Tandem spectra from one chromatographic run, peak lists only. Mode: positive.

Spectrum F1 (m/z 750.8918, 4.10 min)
129.102 <91> 136.074 <32> 155.082 <55> 173.128 <27>
194.093 <25> 197.126 <40> 199.108 <30> 201.125 <31>
226.120 <33> 230.148 <55> 237.125 <39> 250.119 <36>
268.125 <35> 318.143 <33> 323.171 <33> 330.708 <25>
370.699 <37> 378.197 <57> 393.213 <64> 466.231 <39>
474.273 <64> 492.281 <100> 493.282 <46> 547.284 <36>
601.322 <27> 643.326 <34> 690.382 <38> 740.391 <85>

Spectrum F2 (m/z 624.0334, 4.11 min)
289.942 <1> 331.954 <2> 351.958 <1> 353.955 <1>
393.970 <4> 413.975 <2> 415.971 <2> 455.986 <3>
457.985 <1> 475.993 <3> 477.988 <5> 540.005 <13>
541.007 <2> 558.014 <4> 622.029 <100> 624.031 <3>

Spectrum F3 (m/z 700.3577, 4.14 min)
120.078 <71> 129.100 <69> 133.085 <69> 136.072 <62>
159.081 <79> 187.117 <54> 197.127 <90> 199.073 <57>
199.104 <72> 215.136 <56> 227.102 <100> 256.097 <55>
291.092 <54> 311.213 <79> 315.189 <57> 339.205 <66>
351.218 <52> 366.156 <56> 391.860 <56> 407.388 <52>
467.301 <60> 488.782 <60> 566.367 <55> 567.253 <66>
571.265 <59> 574.281 <60> 587.817 <64> 644.013 <72>

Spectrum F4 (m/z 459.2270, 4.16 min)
91.053 <14> 110.071 <100> 111.072 <12> 119.051 <18>
120.080 <79> 130.086 <16> 136.075 <97> 137.077 <20>
138.065 <11> 147.113 <15> 166.059 <24> 167.093 <12>
170.094 <13> 174.089 <12> 191.117 <11> 192.101 <15>
193.100 <12> 195.085 <20> 198.086 <13> 207.125 <14>
235.118 <39> 237.124 <32> 253.094 <16> 257.139 <12>
283.144 <17> 285.130 <18> 364.121 <11> 382.134 <14>

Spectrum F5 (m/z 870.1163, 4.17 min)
129.105 <17> 131.081 <9> 136.074 <10> 155.078 <18>
167.079 <8> 169.132 <36> 170.139 <20> 185.089 <11>
197.128 <100> 198.130 <13> 199.108 <12> 201.067 <15>
213.125 <9> 268.131 <10> 296.197 <21> 419.186 <8>
428.721 <11> 429.231 <11> 437.220 <10> 547.290 <11>
548.288 <10> 621.325 <10> 646.349 <16> 721.856 <11>
755.397 <36> 756.393 <20> 857.442 <18> 870.122 <11>

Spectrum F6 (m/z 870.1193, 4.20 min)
115.084 <17> 129.101 <42> 136.073 <25> 155.082 <22>
167.083 <15> 169.134 <67> 170.137 <15> 185.091 <24>
197.127 <100> 198.133 <32> 201.066 <29> 215.135 <18>
227.101 <15> 230.152 <31> 258.148 <15> 286.140 <18>
296.197 <45> 325.220 <14> 414.162 <15> 468.245 <17>
518.260 <17> 547.283 <26> 613.330 <14> 615.362 <15>
628.330 <15> 728.351 <16> 740.392 <39> 755.385 <26>

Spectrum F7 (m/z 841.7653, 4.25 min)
114.045 <19> 129.101 <48> 130.048 <18> 136.072 <33>
157.094 <18> 169.133 <100> 197.128 <28> 202.111 <19>
226.074 <27> 227.100 <34> 230.151 <35> 241.080 <24>
250.115 <18> 350.202 <20> 367.190 <20> 403.217 <65>
414.189 <20> 544.252 <31> 546.436 <25> 547.301 <19>
569.307 <23> 660.372 <37> 661.364 <18> 672.870 <18>
713.335 <23> 744.864 <23> 745.370 <31> 791.426 <19>

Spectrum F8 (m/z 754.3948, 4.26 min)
129.101 <100> 136.076 <24> 155.080 <23> 167.080 <14>
169.129 <16> 183.147 <21> 199.107 <18> 201.069 <15>
226.118 <15> 227.102 <16> 230.150 <30> 250.118 <14>
268.130 <26> 318.141 <21> 375.200 <15> 378.197 <30>
378.702 <19> 393.210 <24> 419.197 <17> 428.722 <18>
438.233 <17> 466.232 <16> 474.273 <14> 492.281 <35>
493.287 <23> 547.277 <16> 658.345 <27> 688.405 <16>

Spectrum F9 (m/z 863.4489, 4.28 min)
101.070 <15> 132.079 <16> 171.111 <16> 173.094 <15>
173.128 <100> 174.131 <19> 183.149 <36> 197.127 <13>
201.123 <56> 211.145 <22> 212.101 <12> 228.132 <23>
243.107 <17> 254.148 <14> 256.129 <14> 272.161 <62>
325.183 <27> 342.175 <12> 342.224 <12> 343.159 <13>
346.215 <11> 355.207 <12> 373.209 <18> 374.211 <13>
425.242 <18> 453.242 <16> 552.313 <15> 624.370 <11>

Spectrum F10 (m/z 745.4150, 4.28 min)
102.058 <7> 110.070 <13> 129.102 <21> 131.082 <10>
159.075 <10> 161.092 <10> 176.103 <8> 177.038 <7>
178.065 <7> 197.135 <7> 203.103 <8> 212.144 <9>
214.120 <11> 223.156 <8> 256.127 <10> 267.110 <8>
270.149 <9> 299.175 <7> 313.182 <7> 327.132 <10>
413.166 <7> 441.232 <10> 447.233 <7> 480.211 <9>
616.268 <8> 619.293 <7> 698.562 <11> 745.417 <100>

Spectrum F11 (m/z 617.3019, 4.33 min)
110.071 <47> 120.080 <38> 129.101 <31> 130.083 <15>
136.076 <33> 147.111 <17> 166.059 <20> 187.109 <18>
207.124 <14> 235.118 <38> 237.123 <100> 238.130 <25>
246.180 <29> 257.137 <16> 265.118 <31> 282.112 <13>
331.951 <20> 351.960 <13> 393.967 <15> 400.161 <16>
415.969 <21> 442.197 <14> 476.717 <18> 477.985 <28>
490.235 <13> 497.214 <18> 540.005 <47> 558.013 <27>

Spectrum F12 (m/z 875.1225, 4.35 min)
120.081 <20> 126.052 <16> 129.102 <25> 155.080 <21>
169.133 <64> 197.128 <100> 198.132 <42> 227.102 <23>
296.194 <40> 318.145 <34> 323.165 <19> 367.196 <16>
391.198 <17> 410.216 <18> 419.195 <17> 444.239 <16>
544.278 <16> 547.285 <38> 563.311 <17> 613.372 <17>
620.822 <15> 642.357 <16> 660.372 <21> 661.372 <18>
720.855 <17> 755.396 <50> 756.392 <16> 856.439 <21>

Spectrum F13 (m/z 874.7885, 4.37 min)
120.082 <19> 129.102 <27> 155.078 <18> 156.077 <17>
169.132 <100> 173.127 <17> 185.091 <21> 195.075 <19>
197.128 <92> 198.130 <22> 226.154 <19> 227.104 <25>
230.148 <30> 245.131 <18> 290.170 <26> 296.196 <49>
312.153 <19> 385.197 <20> 393.260 <28> 401.196 <21>
419.187 <21> 456.714 <25> 535.255 <17> 547.278 <26>
660.374 <24> 755.388 <37> 756.394 <34> 779.412 <23>

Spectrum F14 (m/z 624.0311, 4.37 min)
289.943 <1> 331.953 <2> 351.958 <1> 393.970 <3>
413.978 <2> 415.971 <3> 455.986 <2> 475.992 <3>
477.988 <5> 540.005 <12> 541.008 <2> 558.015 <4>
622.029 <100> 624.032 <2>

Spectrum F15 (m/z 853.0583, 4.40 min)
104.053 <44> 129.101 <31> 146.063 <42> 155.081 <31>
185.094 <38> 235.055 <31> 238.119 <34> 239.116 <24>
256.129 <74> 258.089 <40> 270.144 <25> 292.078 <75>
305.097 <94> 306.099 <24> 339.164 <31> 357.174 <24>
363.117 <26> 402.248 <35> 408.107 <32> 431.141 <61>
465.126 <100> 466.127 <30> 485.231 <29> 536.164 <31>
537.168 <41> 674.668 <31> 701.384 <30> 769.389 <48>

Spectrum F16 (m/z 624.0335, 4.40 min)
289.940 <1> 331.953 <2> 351.959 <1> 393.969 <3>
413.976 <2> 415.972 <2> 455.987 <2> 475.992 <3>
477.987 <5> 540.004 <13> 541.008 <1> 558.014 <4>
622.029 <100> 624.031 <2>

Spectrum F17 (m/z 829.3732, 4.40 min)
116.072 <26> 120.080 <25> 129.102 <59> 136.075 <100>
143.081 <22> 195.116 <40> 211.145 <28> 213.086 <28>
240.137 <23> 244.166 <54> 275.105 <34> 293.115 <36>
300.137 <26> 313.153 <25> 333.684 <23> 369.176 <25>
397.199 <29> 407.709 <22> 419.727 <33> 424.254 <25>
436.169 <31> 468.246 <61> 468.755 <31> 484.097 <24>
579.221 <32> 580.219 <23> 595.291 <24> 725.988 <22>

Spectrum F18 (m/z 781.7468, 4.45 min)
127.087 <19> 129.102 <61> 136.077 <77> 155.080 <44>
169.134 <29> 170.133 <18> 199.076 <18> 199.107 <72>
200.112 <23> 201.093 <20> 226.116 <49> 227.102 <85>
228.110 <27> 230.148 <30> 233.104 <19> 242.187 <31>
283.126 <20> 286.154 <19> 318.146 <43> 329.164 <18>
339.203 <27> 419.191 <20> 437.201 <100> 438.202 <38>
452.218 <19> 467.296 <38> 566.358 <34> 567.358 <26>

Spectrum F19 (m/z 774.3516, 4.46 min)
110.072 <12> 129.101 <13> 136.075 <13> 143.078 <14>
147.074 <13> 158.044 <19> 169.097 <13> 203.066 <15>
219.143 <13> 226.119 <12> 231.063 <24> 268.165 <13>
273.072 <28> 286.141 <11> 309.152 <10> 339.164 <10>
360.097 <12> 388.097 <100> 389.099 <17> 473.186 <37>
483.164 <13> 490.195 <10> 492.760 <11> 501.183 <45>
502.189 <24> 529.987 <11> 572.217 <18> 573.221 <11>

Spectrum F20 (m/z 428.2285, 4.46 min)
103.023 <21> 116.071 <18> 120.082 <20> 128.928 <21>
136.059 <41> 141.067 <19> 157.089 <18> 166.058 <45>
177.111 <19> 181.132 <21> 182.126 <19> 185.108 <18>
211.178 <20> 213.025 <18> 234.072 <18> 240.112 <18>
267.163 <21> 275.071 <18> 277.094 <18> 310.111 <22>
338.198 <19> 351.218 <31> 369.270 <17> 411.164 <19>
425.213 <24> 425.721 <28> 426.225 <17> 428.226 <100>

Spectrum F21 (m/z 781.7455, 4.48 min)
110.071 <36> 120.083 <24> 129.102 <59> 130.053 <22>
136.076 <58> 143.084 <21> 147.076 <21> 155.081 <32>
173.088 <22> 185.089 <35> 199.105 <100> 214.117 <34>
227.100 <29> 238.120 <20> 285.158 <36> 291.150 <24>
311.170 <50> 311.202 <21> 318.144 <39> 323.162 <23>
339.205 <22> 356.187 <20> 427.231 <24> 437.202 <36>
438.206 <24> 498.268 <37> 541.258 <21> 566.367 <42>

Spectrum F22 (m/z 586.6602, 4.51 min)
120.080 <50> 127.086 <17> 129.103 <100> 130.050 <19>
130.105 <23> 136.074 <59> 167.856 <18> 173.127 <17>
198.121 <16> 199.108 <28> 200.109 <18> 213.089 <18>
226.116 <24> 227.102 <24> 233.165 <38> 242.188 <23>
245.128 <28> 298.101 <17> 303.198 <18> 340.205 <18>
355.164 <19> 374.170 <15> 389.245 <27> 413.176 <19>
467.286 <16> 474.265 <23> 536.316 <36> 558.009 <36>

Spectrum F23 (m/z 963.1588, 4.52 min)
116.072 <17> 129.101 <55> 169.098 <17> 199.106 <17>
226.117 <17> 230.149 <33> 257.129 <16> 273.111 <17>
287.125 <57> 295.178 <17> 305.132 <33> 318.145 <16>
323.168 <30> 341.182 <24> 393.213 <42> 438.236 <19>
464.287 <16> 466.224 <29> 473.224 <38> 474.269 <23>
492.278 <96> 493.285 <21> 589.325 <19> 627.295 <100>
628.304 <51> 660.364 <20> 674.392 <16> 688.401 <25>

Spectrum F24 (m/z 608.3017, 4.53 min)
110.070 <94> 111.076 <20> 120.079 <100> 129.104 <25>
136.063 <52> 143.116 <46> 171.112 <92> 187.076 <20>
191.116 <39> 197.125 <25> 198.134 <26> 201.126 <30>
209.108 <26> 223.153 <29> 242.148 <40> 251.147 <26>
322.189 <23> 327.259 <21> 337.143 <21> 345.180 <30>
355.150 <30> 366.177 <20> 370.172 <22> 384.185 <55>
455.219 <31> 492.302 <20> 560.911 <19> 581.264 <24>

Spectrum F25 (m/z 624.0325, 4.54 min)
331.953 <2> 393.970 <3> 413.976 <2> 415.970 <2>
455.986 <2> 457.984 <1> 475.992 <3> 477.989 <6>
540.004 <12> 541.006 <2> 558.015 <4> 622.029 <100>
624.032 <2>

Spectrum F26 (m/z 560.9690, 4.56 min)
110.071 <14> 129.102 <8> 130.063 <4> 144.079 <3>
146.061 <16> 155.084 <4> 159.090 <19> 164.120 <3>
166.060 <21> 170.058 <5> 188.070 <100> 189.074 <12>
199.106 <7> 205.096 <23> 209.139 <10> 220.106 <15>
223.152 <4> 227.102 <8> 237.133 <41> 238.134 <6>
251.149 <7> 313.202 <4> 350.218 <12> 351.219 <4>
356.146 <4> 380.190 <6> 451.263 <10> 484.242 <5>

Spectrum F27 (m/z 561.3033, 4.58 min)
110.072 <15> 129.102 <8> 138.063 <4> 144.081 <5>
146.060 <21> 159.090 <17> 164.118 <4> 166.061 <24>
170.061 <5> 188.070 <100> 189.074 <16> 199.107 <7>
205.097 <26> 209.139 <12> 220.106 <19> 223.153 <6>
227.102 <5> 237.134 <47> 238.139 <5> 240.136 <5>
251.150 <7> 318.181 <6> 350.217 <18> 351.217 <5>
352.197 <4> 356.143 <4> 433.253 <5> 451.265 <9>

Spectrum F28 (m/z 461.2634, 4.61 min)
89.059 <27> 91.051 <17> 102.067 <31> 104.056 <18>
110.072 <35> 127.091 <28> 133.085 <100> 144.074 <29>
155.103 <16> 166.089 <29> 177.113 <81> 192.154 <16>
197.132 <17> 199.032 <17> 203.088 <21> 213.089 <19>
219.099 <17> 220.115 <17> 221.136 <39> 239.167 <20>
259.115 <16> 321.863 <17> 349.180 <27> 375.192 <17>
393.219 <20> 413.227 <20> 435.222 <22> 447.728 <20>

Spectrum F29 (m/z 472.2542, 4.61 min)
103.058 <4> 121.084 <3> 133.085 <10> 144.079 <5>
148.057 <3> 152.067 <3> 159.108 <3> 166.089 <5>
173.059 <3> 177.110 <9> 214.848 <3> 218.094 <3>
221.143 <6> 233.069 <5> 241.117 <3> 252.142 <3>
261.135 <6> 262.130 <4> 268.142 <3> 286.939 <3>
321.881 <3> 337.207 <4> 338.162 <3> 376.733 <3>
437.232 <3> 469.246 <8> 469.750 <7> 472.255 <100>

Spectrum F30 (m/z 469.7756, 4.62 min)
124.083 <21> 133.086 <100> 134.087 <13> 144.078 <20>
146.095 <17> 149.014 <14> 159.094 <23> 166.088 <29>
173.127 <14> 177.113 <28> 180.897 <14> 221.140 <14>
233.070 <23> 240.107 <26> 249.124 <24> 251.089 <14>
265.140 <15> 283.184 <14> 295.901 <14> 313.002 <16>
314.132 <15> 347.161 <17> 349.180 <14> 353.214 <17>
423.080 <14> 437.299 <15> 447.231 <20> 448.233 <17>

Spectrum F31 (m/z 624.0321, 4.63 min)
331.953 <2> 351.959 <2> 393.969 <3> 413.974 <2>
415.971 <2> 455.985 <3> 475.992 <3> 477.987 <6>
540.005 <13> 541.007 <1> 558.016 <5> 622.029 <100>
624.032 <3>

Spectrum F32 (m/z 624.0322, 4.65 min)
289.943 <1> 331.953 <1> 351.958 <1> 393.969 <3>
413.974 <2> 415.972 <2> 455.986 <3> 457.982 <1>
475.992 <4> 477.988 <6> 540.005 <11> 541.008 <2>
558.015 <4> 622.029 <100> 624.034 <2>

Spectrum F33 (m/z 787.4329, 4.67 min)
104.053 <21> 120.080 <50> 129.103 <90> 136.076 <25>
155.082 <21> 159.081 <20> 172.102 <20> 196.156 <18>
197.132 <19> 199.105 <33> 209.094 <26> 213.088 <22>
227.100 <45> 228.096 <19> 233.164 <100> 234.168 <19>
261.158 <40> 262.160 <26> 287.215 <27> 303.177 <20>
401.214 <38> 402.230 <21> 410.246 <18> 419.220 <26>
554.341 <18> 562.283 <19> 630.309 <20> 655.331 <18>

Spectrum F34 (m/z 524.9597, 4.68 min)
110.073 <41> 113.072 <33> 120.079 <100> 129.103 <74>
132.102 <27> 136.076 <46> 155.120 <33> 159.074 <27>
159.111 <49> 163.031 <23> 185.129 <26> 207.064 <49>
216.137 <37> 233.067 <27> 233.164 <69> 240.134 <36>
251.076 <28> 261.159 <27> 306.154 <31> 322.138 <24>
436.215 <24> 453.196 <26> 480.244 <35> 481.245 <23>
491.256 <42> 491.762 <25> 492.760 <27> 502.252 <32>

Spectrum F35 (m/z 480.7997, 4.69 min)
102.065 <13> 120.079 <18> 124.079 <16> 129.105 <20>
131.073 <15> 133.086 <100> 143.121 <14> 144.078 <33>
146.060 <28> 155.112 <13> 170.057 <15> 177.111 <43>
185.132 <14> 188.097 <14> 191.103 <14> 199.126 <13>
213.086 <14> 221.129 <22> 238.046 <16> 241.090 <15>
247.105 <14> 289.886 <13> 305.164 <20> 401.225 <13>
419.176 <13> 422.054 <14> 437.960 <13> 479.256 <16>

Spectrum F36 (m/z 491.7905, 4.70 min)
120.081 <25> 129.101 <24> 133.086 <100> 134.089 <24>
144.076 <20> 145.078 <20> 159.097 <18> 166.089 <45>
177.112 <85> 186.132 <19> 188.102 <28> 210.113 <21>
211.149 <17> 216.134 <17> 220.109 <33> 221.138 <20>
233.070 <24> 237.137 <21> 246.181 <20> 272.161 <21>
287.150 <20> 313.205 <25> 325.070 <18> 380.183 <19>
435.850 <18> 469.245 <22>

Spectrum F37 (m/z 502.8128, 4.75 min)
102.066 <36> 104.959 <5> 110.070 <6> 120.080 <9>
122.065 <10> 124.082 <21> 125.079 <5> 131.069 <11>
133.062 <5> 133.085 <100> 134.088 <7> 142.029 <5>
144.077 <18> 147.110 <5> 155.100 <16> 156.100 <5>
166.093 <15> 175.093 <5> 177.111 <68> 177.158 <7>
219.118 <6> 221.136 <13> 223.104 <6> 331.167 <6>
405.265 <5> 479.251 <8> 481.265 <6>

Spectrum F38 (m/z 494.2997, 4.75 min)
102.067 <45> 111.074 <33> 120.083 <18> 121.099 <13>
124.081 <27> 129.101 <20> 130.116 <14> 131.069 <34>
133.085 <100> 134.086 <14> 146.093 <41> 152.058 <13>
155.101 <50> 157.085 <13> 166.086 <12> 177.111 <55>
181.102 <12> 195.129 <19> 209.046 <12> 237.135 <29>
238.059 <13> 251.089 <13> 251.149 <22> 293.179 <12>
326.965 <18> 343.174 <13> 441.228 <13> 469.255 <12>

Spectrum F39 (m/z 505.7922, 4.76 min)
102.067 <26> 116.067 <11> 124.079 <9> 129.102 <12>
131.066 <14> 133.086 <100> 134.089 <10> 144.076 <49>
146.091 <15> 155.098 <15> 166.088 <25> 177.113 <89>
178.115 <11> 184.153 <10> 191.084 <9> 210.113 <16>
221.138 <20> 224.005 <9> 226.152 <12> 242.152 <11>
242.184 <14> 265.166 <10> 391.190 <11> 393.207 <11>
453.445 <9> 471.255 <9> 479.255 <10> 481.252 <12>

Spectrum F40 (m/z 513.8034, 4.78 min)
110.072 <14> 124.084 <12> 133.086 <100> 136.075 <15>
144.076 <43> 146.097 <29> 177.110 <67> 188.101 <20>
221.139 <35> 226.149 <14> 233.071 <20> 233.131 <11>
234.079 <12> 235.117 <22> 240.114 <18> 262.119 <12>
270.177 <12> 277.102 <13> 283.177 <12> 309.197 <12>
338.393 <12> 375.195 <19> 452.202 <13> 479.237 <13>
480.017 <13>

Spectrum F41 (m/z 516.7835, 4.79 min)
110.073 <21> 120.083 <16> 133.087 <19> 166.066 <16>
166.086 <16> 171.044 <16> 171.112 <14> 174.160 <23>
177.107 <16> 185.090 <23> 203.082 <16> 214.119 <15>
215.133 <15> 216.901 <16> 224.892 <16> 240.155 <13>
243.128 <17> 245.087 <23> 248.108 <13> 303.143 <17>
332.937 <14> 343.186 <30> 371.225 <19> 484.789 <20>
498.309 <15> 515.007 <15> 515.269 <14> 516.785 <100>

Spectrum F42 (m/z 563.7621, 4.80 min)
110.072 <23> 113.096 <9> 120.080 <42> 129.103 <19>
136.073 <10> 166.062 <13> 174.090 <9> 193.099 <8>
201.121 <37> 207.121 <8> 219.078 <10> 233.067 <10>
235.117 <27> 237.123 <100> 239.131 <10> 253.130 <10>
257.141 <17> 263.100 <8> 285.130 <14> 343.347 <9>
346.230 <8> 382.149 <15> 382.188 <13> 400.163 <16>
457.773 <8> 497.210 <14> 497.249 <12> 499.215 <13>

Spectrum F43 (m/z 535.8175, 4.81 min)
102.067 <12> 122.065 <10> 124.078 <21> 133.085 <100>
134.093 <12> 144.077 <45> 146.092 <10> 155.098 <11>
166.090 <51> 175.098 <8> 177.112 <81> 178.122 <9>
188.102 <31> 196.087 <10> 199.133 <14> 210.114 <17>
221.140 <33> 233.069 <9> 243.121 <11> 251.122 <9>
262.125 <10> 265.167 <9> 277.096 <15> 284.138 <9>
391.192 <13> 513.269 <13> 513.770 <8> 525.286 <11>

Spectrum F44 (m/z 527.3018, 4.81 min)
102.067 <28> 120.079 <8> 124.079 <12> 131.070 <6>
133.086 <100> 134.091 <6> 143.119 <8> 144.077 <48>
146.096 <12> 155.097 <16> 164.105 <9> 166.090 <20>
173.063 <6> 175.096 <13> 177.111 <77> 178.117 <9>
199.096 <7> 199.128 <10> 201.124 <8> 221.137 <19>
283.174 <5> 303.138 <6> 331.168 <7> 349.178 <6>
397.254 <7> 410.214 <7> 463.253 <6>

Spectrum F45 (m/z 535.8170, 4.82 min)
102.066 <12> 120.083 <6> 124.078 <15> 131.071 <11>
133.086 <88> 134.088 <11> 144.076 <51> 146.091 <10>
155.100 <17> 161.065 <5> 166.089 <24> 168.103 <6>
175.101 <8> 177.111 <100> 188.100 <21> 218.098 <11>
221.139 <25> 233.069 <12> 240.111 <7> 243.121 <6>
261.132 <6> 277.099 <6> 283.173 <11> 287.143 <7>
453.199 <8> 479.249 <11> 513.270 <9> 523.277 <11>

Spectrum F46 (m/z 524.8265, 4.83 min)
102.068 <26> 120.079 <6> 124.079 <23> 131.073 <5>
133.085 <100> 134.089 <5> 135.099 <6> 136.076 <4>
144.078 <25> 155.099 <13> 161.116 <6> 166.088 <15>
168.108 <6> 175.095 <7> 177.111 <57> 178.112 <7>
187.104 <5> 213.088 <5> 221.136 <19> 239.146 <5>
265.164 <9> 287.145 <9> 305.153 <5> 309.193 <6>
349.184 <8> 375.201 <6> 435.217 <6> 507.277 <8>

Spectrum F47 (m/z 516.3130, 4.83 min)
50.956 <6> 102.068 <34> 111.074 <17> 120.079 <9>
124.081 <45> 131.073 <5> 133.086 <100> 134.090 <7>
146.092 <7> 153.064 <7> 155.099 <18> 166.063 <8>
168.108 <7> 175.094 <7> 177.112 <40> 185.090 <5>
219.073 <6> 233.148 <6> 237.195 <6> 246.917 <6>
257.199 <7> 260.140 <6> 270.099 <6> 275.087 <6>
306.185 <6> 375.865 <6> 376.224 <6> 409.293 <6>

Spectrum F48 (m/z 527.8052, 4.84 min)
91.057 <6> 102.068 <25> 111.072 <6> 124.079 <19>
131.066 <11> 133.085 <100> 134.088 <13> 144.075 <25>
146.092 <7> 149.062 <6> 155.094 <10> 166.087 <10>
175.093 <15> 177.112 <52> 178.119 <7> 188.101 <14>
199.099 <9> 211.085 <6> 226.155 <6> 281.124 <8>
287.148 <12> 362.680 <6> 375.198 <6> 393.206 <10>
419.226 <12> 523.278 <11> 524.257 <6> 525.279 <7>

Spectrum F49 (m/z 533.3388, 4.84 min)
102.067 <18> 109.026 <7> 120.082 <8> 124.080 <20>
129.104 <10> 131.068 <10> 133.086 <100> 134.086 <12>
136.064 <7> 144.079 <35> 146.093 <26> 155.098 <27>
166.091 <30> 174.071 <8> 175.096 <12> 177.112 <51>
178.113 <9> 188.102 <28> 201.120 <10> 208.164 <8>
221.138 <35> 244.111 <8> 271.129 <7> 298.050 <11>
313.234 <8> 383.722 <7> 393.208 <9> 525.286 <8>

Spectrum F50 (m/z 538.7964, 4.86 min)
102.067 <27> 110.070 <21> 124.080 <25> 133.085 <72>
134.089 <14> 136.127 <11> 144.079 <19> 146.094 <18>
153.077 <12> 155.097 <14> 156.099 <11> 159.070 <15>
166.087 <16> 177.112 <21> 201.128 <16> 217.129 <13>
219.120 <11> 231.099 <17> 254.147 <14> 292.859 <12>
360.650 <11> 361.096 <13> 444.218 <14> 527.282 <12>
535.815 <12> 536.282 <15> 536.418 <13> 538.797 <100>

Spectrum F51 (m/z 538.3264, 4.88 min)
102.067 <43> 111.073 <9> 117.090 <5> 120.079 <6>
124.080 <29> 131.068 <5> 133.086 <100> 134.088 <13>
142.090 <3> 146.094 <15> 155.097 <18> 159.106 <3>
168.111 <3> 175.097 <3> 177.068 <3> 177.111 <50>
178.118 <5> 179.126 <4> 186.099 <3> 214.098 <3>
221.135 <7> 239.149 <4> 244.130 <4> 259.092 <4>
321.984 <3> 327.195 <4> 376.016 <3> 535.283 <5>

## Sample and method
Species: Homo sapiens
Acquired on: maXis
Method: aqueous extract, maXis
Material: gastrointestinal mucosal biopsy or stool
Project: Human dataset
Keywords: Human, Gastrointestinal tract
